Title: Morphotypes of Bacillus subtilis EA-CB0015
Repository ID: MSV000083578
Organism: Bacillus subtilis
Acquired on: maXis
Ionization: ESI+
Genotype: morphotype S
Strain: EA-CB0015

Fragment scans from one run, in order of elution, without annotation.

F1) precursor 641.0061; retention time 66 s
strong (>30%): 602.0288
medium (5-30%): 246.3120 306.0620 313.2863 349.9185 518.0204 589.2027 601.9505 603.0198 641.0009

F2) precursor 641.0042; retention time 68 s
strong (>30%): 602.0192
medium (5-30%): 297.1648 455.9594 519.9885 540.0123 542.0041 603.0365 640.9963
weak (<5%): 238.9491 395.0055 580.2145

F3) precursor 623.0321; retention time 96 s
strong (>30%): 477.9871 540.0056 558.0164 623.0320
medium (5-30%): 287.9465 289.9400 331.9521 351.9598 393.9698 413.9745 415.9714 455.9866 475.9932 541.0081

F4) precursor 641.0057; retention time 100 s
strong (>30%): 602.0212
medium (5-30%): 249.0690 290.1617 306.8253 366.1129 455.9646 474.9714 499.7324 518.0168 520.0000 557.0782 566.4440 582.0228 603.0360

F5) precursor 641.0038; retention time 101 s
strong (>30%): 602.0214
medium (5-30%): 408.1783 456.0037 477.9909 488.4437 509.1768 518.9806 538.0079 540.0114 543.0167 561.9951 603.0359 622.0090 622.0538

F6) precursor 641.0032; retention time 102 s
strong (>30%): 602.0266
medium (5-30%): 126.0002 455.9896 518.0004 521.9818 538.0164 540.0041 582.0193 601.9617 602.0834 603.0277 622.0229 622.0739 637.9816

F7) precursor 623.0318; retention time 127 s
strong (>30%): 477.9873 540.0044 558.0163 623.0319
medium (5-30%): 289.9420 331.9521 351.9584 393.9692 413.9753 415.9701 455.9859 457.9795 475.9922 541.0086

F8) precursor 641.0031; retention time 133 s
strong (>30%): 602.0269 603.0208
medium (5-30%): 268.9961 274.9204 351.9651 440.9862 477.9794 518.0049 540.0186 561.9935 574.6238 582.0186 604.0289 641.0107

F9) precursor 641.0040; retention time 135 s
strong (>30%): 602.0195
medium (5-30%): 167.9479 197.0585 303.9882 421.0615 496.8110 518.0035 539.9870 582.0140 601.8903 603.0304 622.0341 623.0356 641.0038

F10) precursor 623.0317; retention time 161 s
strong (>30%): 477.9887 540.0054 558.0162 623.0322
medium (5-30%): 289.9438 331.9520 351.9583 393.9680 413.9743 415.9702 455.9851 457.9848 475.9937 541.0086

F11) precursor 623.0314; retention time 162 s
strong (>30%): 477.9872 540.0047 558.0153 623.0316
medium (5-30%): 289.9403 331.9520 351.9597 393.9679 413.9750 415.9700 455.9846 457.9827 475.9912 541.0093

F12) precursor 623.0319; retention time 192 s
strong (>30%): 477.9886 540.0051 558.0165 623.0314
medium (5-30%): 289.9415 331.9524 351.9584 393.9695 413.9736 415.9713 455.9868 457.9812 475.9917 541.0098

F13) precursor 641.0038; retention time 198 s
strong (>30%): 602.0278
medium (5-30%): 136.0631 230.1106 245.1292 347.1435 364.1355 387.0185 429.1111 455.9944 517.9910 581.9982 582.0320 603.0215 641.0104

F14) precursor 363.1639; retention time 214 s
strong (>30%): 111.0473 155.0722 173.0828
medium (5-30%): 156.0737 174.0849 175.1023 194.1451 217.1100 221.9448 238.9868 345.1549 361.2176
weak (<5%): 113.0507 217.0668

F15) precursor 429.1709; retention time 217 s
strong (>30%): 213.0749 217.1080 239.0875 429.1740
medium (5-30%): 104.1104 129.0517 137.0654 155.0742 174.0124 177.0510 182.0930 214.0770 240.0939 360.9050

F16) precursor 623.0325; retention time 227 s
strong (>30%): 477.9874 540.0045 558.0168 623.0314
medium (5-30%): 289.9446 331.9520 351.9590 393.9702 413.9761 415.9699 455.9846 457.9825 475.9915 541.0080

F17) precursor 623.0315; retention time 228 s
strong (>30%): 477.9870 540.0057 558.0164 623.0310
medium (5-30%): 289.9436 331.9532 351.9602 393.9695 413.9762 415.9703 455.9865 457.9827 475.9937 541.0082

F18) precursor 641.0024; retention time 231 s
strong (>30%): 602.0257
medium (5-30%): 464.7201 517.9989 540.0076 562.0182 601.7713 601.8912 603.0273 621.0122 622.0200 635.9767 641.0012

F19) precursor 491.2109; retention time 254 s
strong (>30%): 173.0820
medium (5-30%): 101.0608 111.0474 155.0714 156.0772 174.0847 217.1115 345.1487
weak (<5%): 220.9828 346.1470

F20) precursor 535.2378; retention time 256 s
strong (>30%): 155.0713 173.0807 217.1053 345.1509
medium (5-30%): 111.0487 155.0455 218.1107 346.1537
weak (<5%): 156.0763 174.0646 236.2094 271.9456 450.0355 532.9921

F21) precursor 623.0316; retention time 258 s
strong (>30%): 477.9885 540.0050 558.0168 623.0311
medium (5-30%): 331.9536 351.9592 353.9547 393.9684 413.9762 415.9709 455.9854 457.9832 475.9916 541.0092

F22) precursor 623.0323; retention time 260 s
strong (>30%): 477.9885 540.0053 558.0177 623.0320
medium (5-30%): 289.9433 331.9521 351.9593 393.9693 413.9760 415.9700 455.9868 457.9829 475.9930 541.0073

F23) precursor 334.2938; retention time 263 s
strong (>30%): 228.2306 272.2572 334.2935
medium (5-30%): 132.1038 146.1190 184.2045 229.2352 273.2620

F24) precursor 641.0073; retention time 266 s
strong (>30%): 602.0225
medium (5-30%): 120.0838 179.0316 187.0323 288.0078 323.1102 371.2236 374.9825 414.7968 461.1954 540.0224 562.0040 622.0250 641.0118

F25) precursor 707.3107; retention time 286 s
strong (>30%): 155.0733 173.0827 217.1053 345.1518
medium (5-30%): 111.0460 156.0799 218.1145 330.0681 346.1614 389.1786 517.2164 644.0142
weak (<5%): 207.2178 537.4961

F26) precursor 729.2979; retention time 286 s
strong (>30%): 729.2988
medium (5-30%): 112.0541 213.0736 341.1216 367.1330 368.1424 385.1471 411.1645 513.1982 540.2040 556.7736 557.2254 586.2444 727.2756

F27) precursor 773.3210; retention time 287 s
strong (>30%): 411.1569 773.3224
medium (5-30%): 155.0736 173.0835 213.0691 217.1021 385.1462 386.1434 388.0142 412.1418 557.2189 583.1842 583.2349 584.2623

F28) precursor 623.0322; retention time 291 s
strong (>30%): 477.9881 540.0069 558.0157 623.0330
medium (5-30%): 289.9410 331.9513 351.9583 393.9683 413.9744 415.9692 455.9852 457.9842 475.9934 541.0107

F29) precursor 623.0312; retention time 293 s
strong (>30%): 477.9878 540.0052 558.0145 623.0319
medium (5-30%): 289.9433 331.9525 351.9589 393.9686 413.9743 415.9718 455.9843 457.9780 475.9933 541.0071

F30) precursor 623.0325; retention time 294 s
strong (>30%): 477.9891 540.0051 558.0165 623.0317
medium (5-30%): 289.9406 331.9533 351.9594 393.9682 413.9757 415.9734 455.9850 475.9935 478.9883 541.0093

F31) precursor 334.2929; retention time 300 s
strong (>30%): 242.2485 243.2497 286.2735 334.2924
medium (5-30%): 102.0978 104.0726 145.0499 162.1125 168.0293 225.1358 254.2473 285.1832 287.2776 316.2859

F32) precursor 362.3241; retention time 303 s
strong (>30%): 256.2625 300.2871 362.3229
medium (5-30%): 102.0961 132.1040 146.1188 257.2660 301.2919
weak (<5%): 212.2372

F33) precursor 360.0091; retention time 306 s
strong (>30%): 256.2619 300.2882
medium (5-30%): 101.0244 102.0931 132.1039 146.1201 208.9762 212.2399 224.1688 301.2723 301.2943 306.9967 324.9705 344.3134

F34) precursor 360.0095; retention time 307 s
strong (>30%): 212.2361 256.2610 300.2896
medium (5-30%): 106.0525 109.1035 132.1023 133.0911 151.1521 217.1952 271.2299 294.2394 340.2491 344.3148 353.8486

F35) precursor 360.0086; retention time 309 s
strong (>30%): 212.2401 256.2615 300.2888 344.3118
medium (5-30%): 107.0891 108.0822 120.0686 135.1190 205.1059 228.0429 257.2693 271.2256 272.2617 337.9505

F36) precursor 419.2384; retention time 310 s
strong (>30%): 376.2622 419.2385
medium (5-30%): 140.1455 166.9019 177.0322 197.0175 264.9104 288.8115 293.1799 299.2532 333.1590 376.1953 377.2552 395.2573

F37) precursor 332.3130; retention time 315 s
strong (>30%): 270.2801 332.3136
medium (5-30%): 271.2818 314.2997
weak (<5%): 102.0965 123.0840 192.8277 227.2591 251.1129 270.2151 303.0695 315.3182

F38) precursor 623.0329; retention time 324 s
strong (>30%): 477.9877 540.0059 558.0168 623.0332
medium (5-30%): 289.9429 331.9518 351.9583 393.9678 395.9669 413.9751 415.9719 455.9847 475.9924 541.0065

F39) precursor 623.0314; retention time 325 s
strong (>30%): 477.9887 540.0057 558.0170 623.0321
medium (5-30%): 331.9535 351.9588 393.9685 395.9654 413.9753 415.9712 455.9861 457.9838 475.9936 541.0093

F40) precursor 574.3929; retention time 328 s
strong (>30%): 256.2629
medium (5-30%): 155.0742 173.0797 217.1053 257.2663 345.1520 574.3950
weak (<5%): 156.0715

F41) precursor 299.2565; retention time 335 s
strong (>30%): 240.2725 284.2922
medium (5-30%): 107.9201 141.9852 162.9657 170.0798 183.0561 202.8795 217.0179 240.2382 258.2713 272.9327 280.2630 297.2746

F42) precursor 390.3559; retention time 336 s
strong (>30%): 328.3186 390.3547
medium (5-30%): 132.1037 146.1197 240.2664 284.2921 329.3207

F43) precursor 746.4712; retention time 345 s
strong (>30%): 173.0849 256.2616 746.4648
medium (5-30%): 102.0837 111.0487 139.0600 176.9871 195.0033 257.2630 285.2495 314.2751 321.0905 373.1620 419.2438

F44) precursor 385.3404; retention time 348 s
strong (>30%): 130.0884
medium (5-30%): 112.0780 129.1021 147.1136 172.9550 201.0418 251.0284
weak (<5%): 137.1281 158.9994 160.9971 213.0229 238.2492 322.3142 323.9945

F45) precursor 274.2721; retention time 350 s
strong (>30%): 256.2599 274.2723
medium (5-30%): 102.0775 106.0901 149.0157 188.9836 194.9195 194.9376 203.1221 220.1020 230.2462 257.1166 260.1267 261.1230

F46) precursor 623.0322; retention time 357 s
strong (>30%): 477.9882 540.0040 558.0139 623.0305
medium (5-30%): 289.9404 331.9526 351.9618 393.9678 413.9746 415.9704 455.9839 457.9806 475.9924 541.0065

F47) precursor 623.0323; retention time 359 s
strong (>30%): 477.9885 540.0051 558.0171 623.0305
medium (5-30%): 289.9404 331.9518 351.9587 393.9688 413.9737 415.9704 455.9853 457.9811 475.9940 541.0107

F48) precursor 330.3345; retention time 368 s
strong (>30%): 330.3339
medium (5-30%): 106.0898 312.3241
weak (<5%): 102.0941 268.3013 286.3063 313.3309

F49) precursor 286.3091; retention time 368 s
strong (>30%): 286.3082
medium (5-30%): 268.2974
weak (<5%): 187.1112 211.1345 230.2383 244.1156 267.0913 269.3024

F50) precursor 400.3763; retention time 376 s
strong (>30%): 338.3396 400.3746
medium (5-30%): 339.3431 382.3621
weak (<5%): 102.0948

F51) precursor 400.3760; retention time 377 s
strong (>30%): 338.3395 400.3764
medium (5-30%): 339.3429 382.3665

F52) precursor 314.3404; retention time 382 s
strong (>30%): 312.3220 314.3383
weak (<5%): 98.9937 125.0642 190.9483 231.1546 252.9165 271.3194 286.7730

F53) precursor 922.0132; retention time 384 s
strong (>30%): 922.0146
medium (5-30%): 301.1397 302.1422
weak (<5%): 123.1180 168.0351 181.0783 199.0721 283.2653 361.1644 523.4794 554.6844 687.4560 722.2339 769.9913

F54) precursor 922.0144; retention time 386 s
strong (>30%): 922.0133
medium (5-30%): 301.1421 790.0043
weak (<5%): 183.0791 228.2413 321.9238 387.0167 454.2837 487.7473 739.4440 740.4763

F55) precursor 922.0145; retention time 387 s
strong (>30%): 922.0135
medium (5-30%): 301.1371 437.2055
weak (<5%): 223.0119 235.0950 268.0605 367.1439 397.1175 405.1732 497.1348 520.7291 572.1529 644.0253 739.3680

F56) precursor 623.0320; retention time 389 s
strong (>30%): 477.9865 540.0049 558.0162 623.0312
medium (5-30%): 289.9414 331.9525 351.9588 393.9689 413.9745 415.9721 455.9848 457.9841 475.9921 541.0078

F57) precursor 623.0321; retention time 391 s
strong (>30%): 477.9882 540.0065 558.0179 623.0325
medium (5-30%): 289.9435 331.9520 351.9593 393.9681 413.9764 415.9702 455.9875 457.9814 475.9920 541.0081

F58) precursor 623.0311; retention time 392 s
strong (>30%): 477.9889 540.0056 558.0172 623.0314
medium (5-30%): 331.9519 351.9587 353.9556 393.9694 413.9746 415.9713 455.9852 457.9790 475.9920 541.0062

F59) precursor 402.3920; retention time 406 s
strong (>30%): 340.3572 402.3915
medium (5-30%): 102.0955 341.3629 358.2302 359.2389 384.3768

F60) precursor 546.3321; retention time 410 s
strong (>30%): 319.1054 375.1679
medium (5-30%): 263.0471 320.1114 376.1744 431.2316 432.2297 509.2811
weak (<5%): 487.3015

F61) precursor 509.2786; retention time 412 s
strong (>30%): 509.2732
medium (5-30%): 98.9827 99.0525 161.0799 175.0927 181.0839 229.0796 256.2468 283.2625 444.8355 447.3255 453.2133 507.2732
weak (<5%): 256.2231

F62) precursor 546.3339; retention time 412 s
strong (>30%): 319.1121 375.1696
medium (5-30%): 195.0079 263.0446 320.1124 376.1716 431.2305 487.3040
weak (<5%): 146.1210 244.2287 251.0838 263.0731 264.0531 265.0471

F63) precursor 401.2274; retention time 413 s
strong (>30%): 401.2284
medium (5-30%): 130.0514 188.0688 190.9594 210.1035 210.9635 253.1323 283.2616 311.9329 329.9588 338.3517 340.3560 341.3481 384.3995

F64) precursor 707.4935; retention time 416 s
strong (>30%): 537.4825 707.4933
medium (5-30%): 239.2380 538.4800 551.5015 552.5048
weak (<5%): 95.0873 123.1187 225.2196 299.2548 313.2494 523.4653 552.4535 553.5176

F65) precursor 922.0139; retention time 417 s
strong (>30%): 922.0098
medium (5-30%): 507.2701 508.2717 739.4315
weak (<5%): 173.0815 213.1683 348.0690 436.2084 437.1831 446.8849 485.2990 561.2436 628.0596

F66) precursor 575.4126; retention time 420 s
strong (>30%): 575.4096
medium (5-30%): 133.1035 217.1673 219.1745 300.2884 507.2787 508.2732 572.0237
weak (<5%): 125.1031 139.0819 149.0997 243.0336 259.1718 281.0108

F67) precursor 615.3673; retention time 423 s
strong (>30%): 133.1035
medium (5-30%): 105.0765 125.0984 128.0779 132.1002 134.1068 147.0809 174.0048 195.1179 233.1257 244.9487 255.1561 263.1211 355.3188

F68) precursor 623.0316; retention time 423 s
strong (>30%): 477.9897 540.0054 558.0153 623.0316
medium (5-30%): 289.9414 331.9526 333.9478 351.9600 393.9686 413.9781 415.9707 455.9858 475.9924 541.0077

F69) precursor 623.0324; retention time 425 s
strong (>30%): 477.9872 540.0052 558.0144 623.0292
medium (5-30%): 289.9418 331.9506 351.9583 393.9677 413.9736 415.9688 455.9857 457.9801 475.9920 541.0070

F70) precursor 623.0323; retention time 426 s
strong (>30%): 477.9888 540.0046 623.0312
medium (5-30%): 289.9437 331.9531 351.9558 373.9603 393.9685 413.9737 415.9727 455.9854 475.9932 541.0078 558.0141

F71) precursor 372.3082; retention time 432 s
strong (>30%): 106.0530 370.4046
medium (5-30%): 95.0880 107.0562 109.1068 123.1154 172.9524 174.1848 230.2430 308.2938 354.2922
weak (<5%): 96.0960 249.2502 258.2811

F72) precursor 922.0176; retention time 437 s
strong (>30%): 922.0163
medium (5-30%): 258.8640 586.3163
weak (<5%): 198.9666 214.1070 275.1301 295.1911 299.2477 316.2240 434.1767 523.4616 556.0046 771.5233 790.0036

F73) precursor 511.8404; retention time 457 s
strong (>30%): 199.1801 201.1221 227.1736 229.1180 328.1844 338.2290
medium (5-30%): 209.1896 245.1879 256.2602 283.2593 342.2047 356.2409 441.2734 469.3243

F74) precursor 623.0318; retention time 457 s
strong (>30%): 477.9893 540.0054 623.0322
medium (5-30%): 289.9412 331.9505 351.9568 393.9671 413.9743 415.9738 455.9862 457.9786 475.9921 541.0112 558.0165

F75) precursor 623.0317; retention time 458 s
strong (>30%): 477.9880 540.0067 558.0162 623.0327
medium (5-30%): 287.9470 289.9421 331.9525 351.9610 393.9698 413.9745 415.9711 455.9867 475.9913 541.0078

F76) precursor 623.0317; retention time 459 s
strong (>30%): 477.9875 540.0064 558.0150 623.0309
medium (5-30%): 289.9417 331.9511 351.9598 393.9691 395.9646 413.9743 415.9696 455.9853 475.9926 541.0087

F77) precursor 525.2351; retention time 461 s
strong (>30%): 525.2355
medium (5-30%): 95.0859 109.1070 149.0954 209.0727 217.1618 319.1461 522.5912 523.2528 523.4557
weak (<5%): 145.1040 191.0706 297.2875 507.3246

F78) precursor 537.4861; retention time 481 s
strong (>30%): 95.0894 109.1039 537.4829
medium (5-30%): 96.0931 97.1066 101.0905 123.1206 137.1339 151.1478 152.1520 179.1819 239.2395 256.2659 282.2752

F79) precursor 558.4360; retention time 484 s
strong (>30%): 256.2629
medium (5-30%): 257.2656 558.4352

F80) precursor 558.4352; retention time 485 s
strong (>30%): 256.2622
medium (5-30%): 257.2664 558.4351

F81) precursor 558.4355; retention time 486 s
strong (>30%): 256.2624
medium (5-30%): 257.2661 558.4350

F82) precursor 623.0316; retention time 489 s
strong (>30%): 477.9881 540.0053 558.0156 623.0322
medium (5-30%): 289.9402 331.9524 351.9581 353.9529 393.9695 413.9752 415.9735 455.9856 475.9926 541.0128

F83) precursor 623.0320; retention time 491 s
strong (>30%): 477.9877 540.0043 623.0317
medium (5-30%): 289.9373 331.9520 351.9556 393.9671 413.9746 415.9696 455.9837 457.9761 475.9905 541.0054 558.0137

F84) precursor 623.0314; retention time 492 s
strong (>30%): 475.9922 477.9875 540.0060 558.0166 623.0313
medium (5-30%): 289.9409 331.9514 351.9591 393.9684 413.9758 415.9697 455.9847 457.9829 541.0081

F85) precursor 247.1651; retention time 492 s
strong (>30%): 124.0905
medium (5-30%): 107.0406 107.0628 125.0948 143.0797 148.0871 160.0595 165.1167 206.1403 217.1339 230.1314

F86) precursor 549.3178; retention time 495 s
strong (>30%): 549.3176
medium (5-30%): 95.0897 97.1064 109.1027 401.1926 401.2287
weak (<5%): 96.0933 113.1030 121.1033 147.1134 151.1538 168.0736 221.2278 375.1681

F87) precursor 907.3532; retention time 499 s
strong (>30%): 907.3544
weak (<5%): 194.9889 283.2612 319.1554 455.0969 471.2287 515.1873 537.4857 538.4805 551.5018 650.1888 739.4312 768.2893 886.3607

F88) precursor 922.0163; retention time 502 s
strong (>30%): 922.0104
medium (5-30%): 145.0539 149.1355 196.9598 198.9716 537.4932 551.4963 753.4555 754.4597 754.5001 862.4410 876.4135
weak (<5%): 109.1074 149.0948

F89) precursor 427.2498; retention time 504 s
strong (>30%): 197.0101 198.9891 213.0069 214.9863 217.0011 229.0008 231.0154 232.9951 247.0120 265.0732 281.0664 427.2474
medium (5-30%): 198.0108 214.0058

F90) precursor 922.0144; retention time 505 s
strong (>30%): 922.0109
medium (5-30%): 260.1754 353.1511 537.4869 538.4762 753.4592 754.4760
weak (<5%): 198.9777 202.1056 295.1550 501.1281 545.4443

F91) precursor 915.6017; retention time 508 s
strong (>30%): 259.1688
medium (5-30%): 195.0053 260.1693
